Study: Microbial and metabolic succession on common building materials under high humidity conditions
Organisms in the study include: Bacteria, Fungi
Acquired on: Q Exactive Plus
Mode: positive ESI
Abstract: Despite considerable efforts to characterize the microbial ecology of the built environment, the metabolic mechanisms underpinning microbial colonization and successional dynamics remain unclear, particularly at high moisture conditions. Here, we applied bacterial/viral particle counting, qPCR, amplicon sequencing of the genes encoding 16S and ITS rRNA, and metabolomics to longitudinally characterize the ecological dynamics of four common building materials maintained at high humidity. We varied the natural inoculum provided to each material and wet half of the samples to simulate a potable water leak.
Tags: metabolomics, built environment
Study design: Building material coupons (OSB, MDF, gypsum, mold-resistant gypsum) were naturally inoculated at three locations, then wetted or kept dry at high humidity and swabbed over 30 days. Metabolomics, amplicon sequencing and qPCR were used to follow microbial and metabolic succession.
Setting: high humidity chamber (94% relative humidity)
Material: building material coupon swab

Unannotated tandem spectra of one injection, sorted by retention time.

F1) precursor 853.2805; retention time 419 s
mz = 289.116, 327.132, 331.139, 332.121, 348.164, 369.154, 404.192, 432.187, 449.213, 450.217, 491.225, 605.219
relative abundance = 4, 4, 7, 5, 16, 5, 6, 24, 100, 10, 5, 5

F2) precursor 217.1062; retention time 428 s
mz = 55.055, 57.070, 69.070, 83.049, 83.086, 89.060, 101.060, 111.044, 111.117, 129.069, 155.070, 173.080, 217.105
relative abundance = 9, 5, 100, 13, 4, 16, 9, 30, 55, 3, 61, 59, 55

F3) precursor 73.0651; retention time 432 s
mz = 51.182, 55.055, 56.050, 60.265, 63.554, 64.795, 66.249, 67.287, 70.339, 73.065
relative abundance = 9, 19, 24, 11, 10, 9, 11, 10, 11, 100

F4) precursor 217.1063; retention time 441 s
mz = 55.055, 57.070, 69.070, 70.074, 71.086, 73.065, 83.049, 83.086, 89.060, 95.086, 101.060, 111.044, 111.117, 129.055, 129.070, 129.127, 155.070, 173.080, 176.984, 181.122, 189.055, 217.105
relative abundance = 9, 4, 100, 3, 4, 4, 11, 4, 18, 3, 11, 44, 54, 4, 4, 3, 77, 69, 4, 3, 9, 82

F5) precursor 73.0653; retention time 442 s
mz = 70.109, 73.065
relative abundance = 15, 100

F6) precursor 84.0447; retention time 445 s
mz = 56.050, 57.262, 60.265, 63.185, 71.325, 84.045
relative abundance = 11, 1, 1, 1, 1, 100

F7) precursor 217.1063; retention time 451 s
mz = 55.055, 57.070, 69.070, 73.065, 83.050, 83.086, 89.060, 91.055, 95.086, 101.060, 111.044, 111.117, 129.055, 129.070, 129.127, 155.070, 173.080, 187.076, 189.055, 189.091, 199.096, 217.105
relative abundance = 11, 4, 100, 4, 22, 5, 21, 4, 5, 14, 48, 60, 5, 4, 6, 94, 90, 5, 6, 4, 4, 90

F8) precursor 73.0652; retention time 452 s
mz = 53.416, 55.055, 56.050, 59.190, 62.691, 73.065
relative abundance = 9, 12, 19, 9, 10, 100

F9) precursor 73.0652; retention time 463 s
mz = 52.989, 56.050, 73.065
relative abundance = 10, 17, 100

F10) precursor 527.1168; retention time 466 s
mz = 174.076, 181.050, 185.098, 187.094, 229.049, 243.029, 258.053, 260.076, 389.065, 391.081, 399.050, 417.059, 418.062, 419.075, 420.080, 435.069, 436.079, 444.993, 445.055, 446.057, 463.065, 464.068
relative abundance = 3, 8, 6, 4, 34, 9, 7, 4, 10, 11, 6, 41, 10, 45, 7, 52, 11, 3, 88, 21, 100, 23

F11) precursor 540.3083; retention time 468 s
mz = 60.081, 127.032, 145.043, 185.097, 186.105, 219.102, 229.088, 230.095, 236.121, 496.321
relative abundance = 7, 20, 10, 100, 35, 8, 3, 19, 10, 7

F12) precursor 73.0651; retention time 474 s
mz = 51.150, 60.624, 61.232, 65.398, 69.077, 70.638, 73.065
relative abundance = 17, 18, 19, 18, 17, 18, 100

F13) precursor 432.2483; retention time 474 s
mz = 177.055, 193.049, 223.059, 287.210, 288.194, 302.210, 329.221, 330.223, 357.216, 358.220, 432.249
relative abundance = 3, 2, 5, 9, 6, 8, 46, 7, 12, 1, 100

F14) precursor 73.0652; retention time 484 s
mz = 56.050, 57.034, 71.564, 73.065
relative abundance = 14, 14, 12, 100

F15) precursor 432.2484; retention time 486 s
mz = 84.081, 167.069, 181.049, 287.210, 288.193, 301.191, 302.101, 302.211, 315.239, 329.220, 330.224, 343.234, 357.213, 432.245
relative abundance = 5, 7, 25, 9, 8, 10, 9, 15, 3, 48, 9, 2, 13, 100

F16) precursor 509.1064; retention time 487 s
mz = 219.065, 243.027, 258.052, 259.059, 261.040, 271.059, 285.075, 286.082, 289.069, 389.065, 407.075, 417.060, 418.061, 419.076, 435.069, 436.072, 445.054, 463.057, 464.068, 491.095, 509.109
relative abundance = 3, 32, 14, 8, 4, 3, 5, 28, 18, 12, 15, 48, 4, 8, 100, 21, 31, 90, 13, 4, 3

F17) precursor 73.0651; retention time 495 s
mz = 53.419, 56.050, 56.596, 58.254, 73.065
relative abundance = 10, 8, 7, 9, 100

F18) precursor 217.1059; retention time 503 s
mz = 55.055, 57.071, 69.070, 71.050, 83.049, 83.086, 89.060, 95.086, 101.060, 105.070, 107.085, 111.044, 111.117, 121.101, 129.055, 155.070, 156.073, 163.147, 173.080, 174.084, 199.096, 217.105
relative abundance = 4, 4, 70, 3, 20, 4, 13, 6, 5, 3, 3, 42, 42, 5, 3, 100, 3, 5, 69, 5, 5, 97

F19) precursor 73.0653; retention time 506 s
mz = 56.050, 57.670, 73.065
relative abundance = 15, 8, 100

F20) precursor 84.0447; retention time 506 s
mz = 52.004, 56.050, 67.055, 72.919, 84.045
relative abundance = 1, 11, 2, 1, 100

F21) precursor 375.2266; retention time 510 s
mz = 81.070, 109.101, 131.085, 137.059, 161.059, 231.138, 287.211, 288.215, 311.223, 312.231, 313.235, 330.167, 331.236, 332.240, 347.233, 356.218, 375.227
relative abundance = 3, 3, 8, 3, 3, 3, 86, 13, 8, 48, 18, 3, 86, 17, 7, 3, 100

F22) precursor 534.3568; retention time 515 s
mz = 63.928, 85.904, 184.074, 189.123, 198.043, 216.053, 217.145, 234.064, 278.001, 314.956, 315.115, 438.179, 447.190, 490.330, 534.355
relative abundance = 2, 1, 2, 2, 3, 22, 2, 8, 2, 2, 2, 2, 2, 18, 100

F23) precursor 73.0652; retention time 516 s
mz = 56.050, 69.815, 70.760, 73.065
relative abundance = 16, 12, 11, 100

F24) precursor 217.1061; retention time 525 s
mz = 55.055, 67.054, 69.070, 79.055, 83.049, 83.086, 89.060, 93.070, 97.101, 101.060, 107.086, 111.044, 111.117, 125.096, 135.080, 147.079, 153.090, 155.070, 171.137, 173.080, 199.132, 217.105
relative abundance = 17, 13, 46, 17, 20, 17, 10, 12, 75, 11, 43, 37, 25, 90, 27, 9, 22, 77, 9, 85, 9, 100

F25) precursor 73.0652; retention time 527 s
mz = 51.495, 56.050, 57.034, 67.279, 73.065
relative abundance = 11, 18, 14, 11, 100

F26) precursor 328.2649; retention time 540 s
mz = 75.026, 93.037, 98.984, 117.073, 286.218, 304.229
relative abundance = 100, 36, 54, 21, 12, 21

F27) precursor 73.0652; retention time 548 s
mz = 50.639, 50.835, 51.652, 53.417, 56.050, 57.070, 66.514, 73.065
relative abundance = 9, 9, 10, 9, 28, 11, 11, 100

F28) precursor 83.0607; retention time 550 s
mz = 55.055, 56.050, 83.061
relative abundance = 100, 98, 84

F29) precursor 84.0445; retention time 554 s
mz = 56.050, 67.055, 71.061, 84.045
relative abundance = 11, 1, 1, 100

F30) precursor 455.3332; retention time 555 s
mz = 71.086, 81.070, 89.964, 91.043, 95.086, 109.101, 111.970, 127.075, 229.205, 324.193, 367.233, 455.333
relative abundance = 2, 3, 2, 2, 2, 2, 2, 2, 2, 2, 2, 100

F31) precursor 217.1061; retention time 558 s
mz = 69.070, 83.049, 85.029, 89.060, 95.086, 101.060, 111.044, 111.117, 126.895, 147.150, 155.070, 173.080, 217.104
relative abundance = 48, 9, 3, 5, 4, 5, 41, 30, 4, 4, 74, 70, 100

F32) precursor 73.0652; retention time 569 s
mz = 53.419, 63.172, 64.613, 67.319, 67.541, 73.065
relative abundance = 31, 31, 33, 32, 34, 100

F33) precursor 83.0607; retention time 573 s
mz = 55.055, 56.050, 83.061
relative abundance = 96, 55, 100

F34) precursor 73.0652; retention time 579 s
mz = 51.112, 56.050, 56.569, 57.034, 64.913, 73.065
relative abundance = 15, 17, 10, 12, 12, 100

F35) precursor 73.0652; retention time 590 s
mz = 56.050, 73.065
relative abundance = 34, 100

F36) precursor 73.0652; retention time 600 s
mz = 58.968, 63.664, 73.065
relative abundance = 16, 18, 100

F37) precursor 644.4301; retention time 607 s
mz = 61.053, 105.130, 112.923, 149.023, 299.109, 299.161, 368.257, 394.967, 455.770
relative abundance = 6, 6, 6, 10, 15, 16, 100, 7, 9

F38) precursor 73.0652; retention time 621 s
mz = 55.264, 56.050, 73.065
relative abundance = 15, 20, 100

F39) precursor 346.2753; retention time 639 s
mz = 75.027, 93.037, 117.073, 230.211, 242.229, 286.219, 287.221, 304.229, 305.232
relative abundance = 100, 25, 22, 5, 5, 52, 8, 54, 7

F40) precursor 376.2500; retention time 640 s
mz = 162.054, 274.179, 330.241, 331.244
relative abundance = 13, 9, 100, 16

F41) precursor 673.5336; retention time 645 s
mz = 75.027, 93.037, 117.073, 286.219, 304.229, 328.265
relative abundance = 100, 29, 43, 14, 26, 11

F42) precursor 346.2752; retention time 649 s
mz = 75.027, 93.037, 117.073, 230.211, 242.230, 286.218, 287.221, 304.229, 305.232
relative abundance = 100, 27, 21, 5, 3, 49, 7, 49, 8

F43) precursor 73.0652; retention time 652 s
mz = 50.638, 51.501, 63.927, 73.065
relative abundance = 39, 36, 46, 100

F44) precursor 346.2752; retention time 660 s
mz = 75.027, 76.026, 93.037, 117.073, 230.210, 242.230, 286.219, 287.221, 304.229, 305.232
relative abundance = 100, 3, 22, 21, 3, 5, 54, 9, 50, 7

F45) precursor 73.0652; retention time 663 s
mz = 57.776, 62.228, 66.787, 73.065
relative abundance = 20, 17, 23, 100

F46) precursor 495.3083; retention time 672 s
mz = 105.094, 332.291, 366.812, 369.238, 495.307
relative abundance = 6, 8, 8, 84, 100

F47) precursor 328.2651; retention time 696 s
mz = 75.027, 76.026, 93.037, 98.984, 117.073, 149.023, 205.086, 245.226, 263.236, 264.240, 279.159, 279.231, 281.246, 282.251, 286.218, 304.229, 313.272, 314.275, 328.264
relative abundance = 100, 3, 34, 15, 22, 6, 6, 7, 30, 7, 3, 5, 36, 5, 12, 19, 48, 10, 13

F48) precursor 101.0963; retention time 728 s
mz = 58.066, 59.061, 59.074, 74.097
relative abundance = 67, 100, 13, 20

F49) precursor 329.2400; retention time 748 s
mz = 75.027, 76.026, 93.037, 98.984, 117.073, 286.220, 287.222, 304.229, 305.232
relative abundance = 100, 6, 30, 9, 27, 9, 3, 15, 3

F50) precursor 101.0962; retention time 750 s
mz = 50.071, 58.066, 59.061, 66.331, 67.177, 91.592, 99.212
relative abundance = 13, 74, 100, 12, 13, 13, 12

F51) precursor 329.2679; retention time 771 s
mz = 75.027, 76.026, 91.055, 93.037, 98.984, 117.073, 149.023, 286.218, 304.230
relative abundance = 100, 5, 14, 37, 17, 25, 5, 4, 14

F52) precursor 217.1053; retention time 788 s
mz = 111.044, 155.070, 173.082, 201.256, 217.104
relative abundance = 7, 22, 19, 6, 100

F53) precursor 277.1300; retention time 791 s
mz = 114.091, 115.039, 118.868, 129.018, 133.049, 144.173, 157.049, 248.732
relative abundance = 4, 15, 3, 15, 4, 4, 100, 4

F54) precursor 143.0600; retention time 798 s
mz = 69.045, 75.027, 93.037, 143.063
relative abundance = 41, 17, 4, 100

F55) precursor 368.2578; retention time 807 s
mz = 72.919, 102.957, 148.817, 166.196, 244.141, 268.149, 368.257
relative abundance = 7, 7, 12, 7, 8, 8, 100

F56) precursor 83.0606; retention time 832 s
mz = 54.894, 55.055, 83.061
relative abundance = 16, 21, 100

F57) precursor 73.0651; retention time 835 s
mz = 54.330, 56.260, 56.973, 68.514, 73.065
relative abundance = 28, 29, 32, 34, 100

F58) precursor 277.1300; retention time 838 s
mz = 115.039, 129.018, 133.049, 157.049, 158.053
relative abundance = 18, 17, 12, 100, 4

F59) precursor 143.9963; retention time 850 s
mz = 56.965, 61.008, 62.930, 70.013, 79.018, 84.960, 88.023, 97.029, 100.112, 103.956, 121.966
relative abundance = 13, 7, 4, 38, 100, 19, 49, 4, 5, 20, 17

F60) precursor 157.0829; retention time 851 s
mz = 56.965, 74.938, 92.948, 97.992, 105.020, 114.025, 115.964, 123.031, 133.974, 157.083
relative abundance = 16, 23, 5, 5, 7, 19, 100, 6, 7, 23

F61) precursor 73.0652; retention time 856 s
mz = 54.001, 56.050, 58.990, 73.065
relative abundance = 16, 58, 12, 100

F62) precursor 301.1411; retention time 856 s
mz = 66.069, 72.081, 84.960, 143.888, 162.921, 189.783, 190.916, 208.926, 208.956, 218.910, 218.940, 219.898, 232.929, 236.921, 236.950, 237.908, 253.289, 254.931, 301.139
relative abundance = 5, 8, 24, 6, 7, 6, 12, 11, 7, 63, 14, 68, 7, 70, 43, 100, 7, 11, 45

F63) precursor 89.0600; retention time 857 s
mz = 56.965, 72.045, 72.081, 89.060
relative abundance = 45, 100, 33, 7
